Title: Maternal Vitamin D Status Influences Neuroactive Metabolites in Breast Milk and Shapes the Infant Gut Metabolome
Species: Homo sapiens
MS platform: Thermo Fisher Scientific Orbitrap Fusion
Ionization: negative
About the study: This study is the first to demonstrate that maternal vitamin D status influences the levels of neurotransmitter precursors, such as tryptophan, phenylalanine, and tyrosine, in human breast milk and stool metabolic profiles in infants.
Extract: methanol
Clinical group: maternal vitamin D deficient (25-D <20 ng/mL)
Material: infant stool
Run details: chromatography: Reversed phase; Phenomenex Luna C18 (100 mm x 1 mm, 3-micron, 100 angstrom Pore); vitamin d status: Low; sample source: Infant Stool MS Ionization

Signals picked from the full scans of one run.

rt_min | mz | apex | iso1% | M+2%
8.18 | 121.0294 | 4.4e4 | - | -
8.18 | 114.9340 | 1.9e4 | - | -
8.19 | 145.9308 | 1.0e5 | - | -
8.19 | 117.0192 | 6.0e4 | - | -
8.20 | 144.0666 | 6.7e4 | - | -
8.20 | 145.0506 | 4.0e4 | 10 | -
8.20 | 131.0349 | 2.1e4 | - | -
8.20 | 202.0853 | 1.9e4 | - | -
8.22 | 117.0192 | 5.6e4 | - | -
8.22 | 117.9286 | 4.4e4 | - | -
8.22 | 145.0506 | 3.4e4 | - | -
8.22 | 103.0400 | 2.1e4 | - | -
8.23 | 114.9340 | 2.1e4 | - | -
8.25 | 121.0294 | 4.5e4 | - | -
8.26 | 207.9311 | 9.9e4 | - | -
8.26 | 117.9286 | 4.7e4 | - | -
8.28 | 117.0192 | 5.5e4 | - | -
8.28 | 145.0506 | 3.7e4 | - | -
8.28 | 131.0713 | 1.8e4 | - | -
8.31 | 117.9286 | 4.8e4 | - | -
8.31 | 103.0400 | 2.1e4 | - | -
8.32 | 180.0527 | 6.1e4 | - | -
8.32 | 123.9464 | 1.7e4 | - | -
8.33 | 145.0505 | 3.5e4 | - | -
8.34 | 144.0666 | 5.9e4 | - | -
8.34 | 117.0192 | 5.8e4 | - | -
8.34 | 114.9340 | 1.8e4 | - | -
8.38 | 207.9312 | 1.0e5 | - | -
8.38 | 117.9286 | 4.3e4 | - | -
8.39 | 144.9232 | 1.7e4 | - | -
8.39 | 129.0557 | 8.9e4 | - | -
8.39 | 117.0192 | 5.8e4 | - | -
8.39 | 121.0294 | 4.2e4 | - | -
8.39 | 145.0506 | 3.6e4 | - | -
8.42 | 117.9286 | 4.4e4 | - | -
8.44 | 144.0666 | 6.3e4 | - | -
8.45 | 202.0842 | 1.8e4 | - | -
8.45 | 117.0192 | 5.6e4 | - | -
8.45 | 145.0506 | 4.0e4 | - | -
8.48 | 192.9288 | 2.2e4 | - | -
